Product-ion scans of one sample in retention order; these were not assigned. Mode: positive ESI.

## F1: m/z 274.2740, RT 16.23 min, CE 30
high (>50%)	274.2733
low (<15%)	239.1271, 246.8751, 91.8948

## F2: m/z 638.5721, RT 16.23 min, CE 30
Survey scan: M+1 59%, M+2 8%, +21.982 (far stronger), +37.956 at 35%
high (>50%)	353.2663, 367.2809, 88.1124, 561.4987, 223.8285

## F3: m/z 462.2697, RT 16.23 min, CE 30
high (>50%)	88.1122, 102.1281, 59.0604, 123.0796
mid (15-50%)	97.0648, 285.7358, 254.2298, 173.8444, 277.7202, 174.0255

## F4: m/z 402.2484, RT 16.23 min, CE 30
high (>50%)	88.1122, 102.1277
mid (15-50%)	59.0603, 192.1097, 242.2511

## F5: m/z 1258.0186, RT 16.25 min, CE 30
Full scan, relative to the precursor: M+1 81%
high (>50%)	665.5163
mid (15-50%)	1049.4254, 206.3880, 377.5562

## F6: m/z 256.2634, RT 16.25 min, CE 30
high (>50%)	256.2628
mid (15-50%)	194.0096
low (<15%)	131.5278, 238.8793, 66.5728

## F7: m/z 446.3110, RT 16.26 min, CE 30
high (>50%)	88.1119, 102.1277
mid (15-50%)	59.0602, 365.9519, 60.0240, 156.0170

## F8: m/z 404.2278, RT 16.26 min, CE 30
high (>50%)	88.1118
mid (15-50%)	110.4971, 100.2719

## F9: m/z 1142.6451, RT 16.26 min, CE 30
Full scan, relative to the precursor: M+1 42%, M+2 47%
high (>50%)	483.2887, 395.6717, 234.7590

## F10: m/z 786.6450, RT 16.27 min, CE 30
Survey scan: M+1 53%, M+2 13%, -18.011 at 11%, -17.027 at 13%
high (>50%)	184.0731, 250.2521
low (<15%)	645.5828, 238.2536, 588.5708, 631.5641, 639.5356, 335.7656, 112.0773

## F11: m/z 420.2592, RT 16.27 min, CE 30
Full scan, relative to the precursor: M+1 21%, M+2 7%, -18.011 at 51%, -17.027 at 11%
high (>50%)	59.0604, 74.2854, 124.8625, 65.1140, 312.8895, 369.5984, 117.6797, 62.7100

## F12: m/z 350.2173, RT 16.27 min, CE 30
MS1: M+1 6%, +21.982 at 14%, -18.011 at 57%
high (>50%)	130.6051, 90.6179, 330.5522, 345.7355

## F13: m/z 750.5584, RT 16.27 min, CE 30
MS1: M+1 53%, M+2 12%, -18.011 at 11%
high (>50%)	88.1120

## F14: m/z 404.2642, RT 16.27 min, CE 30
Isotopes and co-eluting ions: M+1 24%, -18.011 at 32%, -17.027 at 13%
high (>50%)	88.1119
mid (15-50%)	59.0604, 336.2343
low (<15%)	68.9914

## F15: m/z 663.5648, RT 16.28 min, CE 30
high (>50%)	495.2657, 551.3290
mid (15-50%)	439.2013, 607.3907
low (<15%)	496.2717, 552.3297, 608.3917, 383.1383

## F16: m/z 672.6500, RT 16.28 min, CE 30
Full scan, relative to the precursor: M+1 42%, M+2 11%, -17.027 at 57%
high (>50%)	133.0864, 89.0596
mid (15-50%)	519.2595, 97.1016, 305.8333

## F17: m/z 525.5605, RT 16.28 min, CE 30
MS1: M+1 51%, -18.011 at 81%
high (>50%)	89.0596, 133.0861, 177.1117
mid (15-50%)	327.2004, 294.1929, 83.0933

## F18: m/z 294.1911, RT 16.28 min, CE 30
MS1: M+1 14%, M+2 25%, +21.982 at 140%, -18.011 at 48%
high (>50%)	259.6090, 116.0265, 51.7900, 83.8143

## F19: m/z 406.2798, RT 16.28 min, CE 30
high (>50%)	88.1121, 66.9933, 388.7087
mid (15-50%)	87.0450

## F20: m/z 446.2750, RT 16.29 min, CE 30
high (>50%)	88.1119
mid (15-50%)	102.1281, 195.2270, 60.0914, 390.4220

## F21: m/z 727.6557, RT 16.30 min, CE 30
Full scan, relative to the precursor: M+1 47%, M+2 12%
high (>50%)	559.1869
mid (15-50%)	213.2458, 250.8847, 317.9915, 445.8297, 370.0712

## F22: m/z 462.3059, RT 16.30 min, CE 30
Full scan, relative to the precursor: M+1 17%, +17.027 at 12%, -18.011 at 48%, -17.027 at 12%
high (>50%)	88.1119, 59.0601
mid (15-50%)	102.1275, 99.0435

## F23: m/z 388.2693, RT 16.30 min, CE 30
high (>50%)	88.1119
mid (15-50%)	234.7970, 85.6506, 114.3811, 104.9860, 151.3638, 386.5473, 163.5979

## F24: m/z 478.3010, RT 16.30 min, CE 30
high (>50%)	88.1118
low (<15%)	58.9445, 388.7391, 52.9351

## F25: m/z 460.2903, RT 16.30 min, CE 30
high (>50%)	119.0856, 159.0649, 383.3149, 88.1122
mid (15-50%)	402.1391, 59.0604

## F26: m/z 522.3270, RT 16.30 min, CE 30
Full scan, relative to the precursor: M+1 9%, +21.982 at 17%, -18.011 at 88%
high (>50%)	88.1117, 103.6801, 65.3806, 98.1391

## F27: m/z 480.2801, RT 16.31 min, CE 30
high (>50%)	88.1118, 123.0808, 225.9869, 119.0686

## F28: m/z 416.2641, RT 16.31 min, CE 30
high (>50%)	88.1119
mid (15-50%)	67.3037, 74.4833, 59.0605, 70.7909, 283.6636, 138.7357, 154.4274

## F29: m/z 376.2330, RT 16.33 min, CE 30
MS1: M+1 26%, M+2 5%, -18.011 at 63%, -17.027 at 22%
high (>50%)	88.1120, 103.0729, 171.9065, 109.0560, 99.0438

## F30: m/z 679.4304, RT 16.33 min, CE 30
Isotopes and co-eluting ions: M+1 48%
high (>50%)	511.2426
mid (15-50%)	455.1801
low (<15%)	512.2462, 567.3061, 399.1177

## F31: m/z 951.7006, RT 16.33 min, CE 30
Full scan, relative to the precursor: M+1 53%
high (>50%)	250.2535
mid (15-50%)	300.0852, 282.0744, 616.6072, 198.0533, 220.0449, 110.9131

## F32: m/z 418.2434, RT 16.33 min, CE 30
high (>50%)	88.1120
mid (15-50%)	375.2183, 375.9661, 63.0908

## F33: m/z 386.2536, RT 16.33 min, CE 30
high (>50%)	88.1119
mid (15-50%)	74.9360, 132.0719, 169.8329, 294.8095, 56.0545

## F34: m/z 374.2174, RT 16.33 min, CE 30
high (>50%)	88.1118, 189.6049, 172.3034, 69.0420, 168.5144

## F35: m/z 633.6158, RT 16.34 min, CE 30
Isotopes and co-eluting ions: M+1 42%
high (>50%)	260.7349, 69.9545

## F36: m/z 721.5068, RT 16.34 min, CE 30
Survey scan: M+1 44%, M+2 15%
high (>50%)	580.5665, 511.2396, 579.5622, 481.1096, 153.1879

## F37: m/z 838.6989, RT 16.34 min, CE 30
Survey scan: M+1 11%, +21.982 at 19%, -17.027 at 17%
high (>50%)	184.0731
mid (15-50%)	185.0764, 186.0777

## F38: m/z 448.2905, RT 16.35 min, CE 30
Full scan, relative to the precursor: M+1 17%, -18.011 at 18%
high (>50%)	88.1119
mid (15-50%)	59.0603, 124.2301, 286.0832, 57.7287, 62.6432

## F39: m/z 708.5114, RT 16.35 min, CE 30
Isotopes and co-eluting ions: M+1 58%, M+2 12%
high (>50%)	495.2658, 551.3297, 607.3917
mid (15-50%)	663.4559
low (<15%)	439.2045, 482.0192, 89.9412

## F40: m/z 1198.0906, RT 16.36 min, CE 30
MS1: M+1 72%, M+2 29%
high (>50%)	610.5393
low (<15%)	611.5396, 1061.5385, 964.5944, 335.8637, 142.1214

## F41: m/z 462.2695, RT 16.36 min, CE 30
high (>50%)	88.1117, 59.0605, 102.1283, 203.1166, 300.7313, 453.0350
mid (15-50%)	117.0997

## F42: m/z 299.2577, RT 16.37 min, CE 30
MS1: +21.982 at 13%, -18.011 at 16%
high (>50%)	299.2606, 69.8774, 153.0863, 156.9901

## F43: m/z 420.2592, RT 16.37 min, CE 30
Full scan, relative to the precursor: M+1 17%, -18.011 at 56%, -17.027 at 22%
high (>50%)	97.0651, 130.2996, 95.0851, 116.4451, 90.0245, 102.7822, 62.2116

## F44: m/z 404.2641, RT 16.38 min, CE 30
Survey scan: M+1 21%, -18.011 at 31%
high (>50%)	88.1118
mid (15-50%)	151.0095, 238.2907, 134.8636, 288.9637, 117.9782

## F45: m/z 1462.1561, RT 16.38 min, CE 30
high (>50%)	603.5707, 577.5546
low (<15%)	184.0744, 578.5590, 604.5684, 294.2788

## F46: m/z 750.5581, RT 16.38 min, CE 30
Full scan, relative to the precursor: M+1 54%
high (>50%)	88.1118
low (<15%)	184.0740, 712.5390, 159.0959, 261.8259, 147.9054

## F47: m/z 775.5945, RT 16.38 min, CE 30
high (>50%)	184.0732
low (<15%)	185.0765

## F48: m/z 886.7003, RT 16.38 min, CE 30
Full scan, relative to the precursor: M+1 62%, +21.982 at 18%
high (>50%)	184.0733
low (<15%)	828.6423, 110.9842, 116.0282, 392.0775

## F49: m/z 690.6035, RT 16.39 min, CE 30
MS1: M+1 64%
high (>50%)	325.0555, 579.6568, 647.9163, 144.8519, 179.8004, 289.2800, 567.0406, 250.1820, 213.0478, 641.5592, 107.9566, 330.0614, 123.0804, 111.1520, 83.1153, 89.9821, 97.8701, 466.3293, 327.0180, 249.0759, 460.2371, 134.0402

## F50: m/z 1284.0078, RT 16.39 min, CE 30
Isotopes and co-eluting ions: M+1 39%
high (>50%)	169.2728, 1054.7565, 149.9471, 181.4011, 461.7711, 162.5576

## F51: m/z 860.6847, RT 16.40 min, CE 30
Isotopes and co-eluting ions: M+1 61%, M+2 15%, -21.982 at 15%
high (>50%)	184.0731
low (<15%)	185.0768, 803.6430, 272.1042

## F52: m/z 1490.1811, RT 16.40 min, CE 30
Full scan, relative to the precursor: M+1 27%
high (>50%)	184.0732, 631.5727, 604.5721, 577.5546
mid (15-50%)	632.5681, 578.5554, 603.5763, 605.5831, 770.2218, 254.9316

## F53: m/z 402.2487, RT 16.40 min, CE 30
high (>50%)	88.1117, 102.1279, 97.0647, 211.7656, 78.0042

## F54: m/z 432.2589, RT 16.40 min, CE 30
high (>50%)	88.1121
mid (15-50%)	97.0642, 59.0602, 71.8704, 80.5542, 56.5800, 93.7495

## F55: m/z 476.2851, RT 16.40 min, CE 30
high (>50%)	59.0604, 88.1126, 136.0549
mid (15-50%)	230.1334, 150.0228, 80.8993

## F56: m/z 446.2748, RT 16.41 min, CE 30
high (>50%)	88.1118
mid (15-50%)	136.2672, 375.8146, 52.2007, 60.0009

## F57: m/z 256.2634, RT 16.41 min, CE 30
high (>50%)	256.2628
mid (15-50%)	102.8172

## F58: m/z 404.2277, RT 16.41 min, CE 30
high (>50%)	88.1119
mid (15-50%)	165.1554, 59.0605, 99.0438, 322.2611

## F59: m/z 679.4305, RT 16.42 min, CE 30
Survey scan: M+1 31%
high (>50%)	511.2430
mid (15-50%)	455.1805
low (<15%)	512.2412, 567.3066, 225.9213, 396.9055

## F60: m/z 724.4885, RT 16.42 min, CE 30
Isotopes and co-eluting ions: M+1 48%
high (>50%)	511.2463
mid (15-50%)	117.2663, 645.2915, 95.9632

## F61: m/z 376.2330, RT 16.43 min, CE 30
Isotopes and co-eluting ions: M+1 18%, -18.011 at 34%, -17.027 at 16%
high (>50%)	88.1120, 99.0440, 59.0604, 97.0650, 251.7445
mid (15-50%)	72.0089, 52.9504, 53.9128

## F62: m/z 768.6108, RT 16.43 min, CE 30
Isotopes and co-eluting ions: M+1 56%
high (>50%)	250.2528, 725.5385, 363.2887, 164.0084, 365.3069, 120.9663, 118.0986, 605.5793, 750.1322
mid (15-50%)	97.0601, 573.7574, 153.8559

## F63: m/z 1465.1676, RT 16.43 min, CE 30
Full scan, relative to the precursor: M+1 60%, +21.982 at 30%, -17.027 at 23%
high (>50%)	604.5762, 184.0738, 605.5695, 578.5547, 577.5554
mid (15-50%)	579.5604, 1420.9293, 386.8928, 588.8818

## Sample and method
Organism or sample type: Caenorhabditis elegans
Mass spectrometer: Thermo Orbitrap ID-X Tribrid
Material: whole worms (day 1 adults)
Medium: NGM plates with OP50, 51 mM NaCl
Method: positive mode lipidomics, C18
Time: day 1 adult
Genotype: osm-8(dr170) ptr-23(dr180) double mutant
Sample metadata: sample source: C.Elegans tissue
Dataset: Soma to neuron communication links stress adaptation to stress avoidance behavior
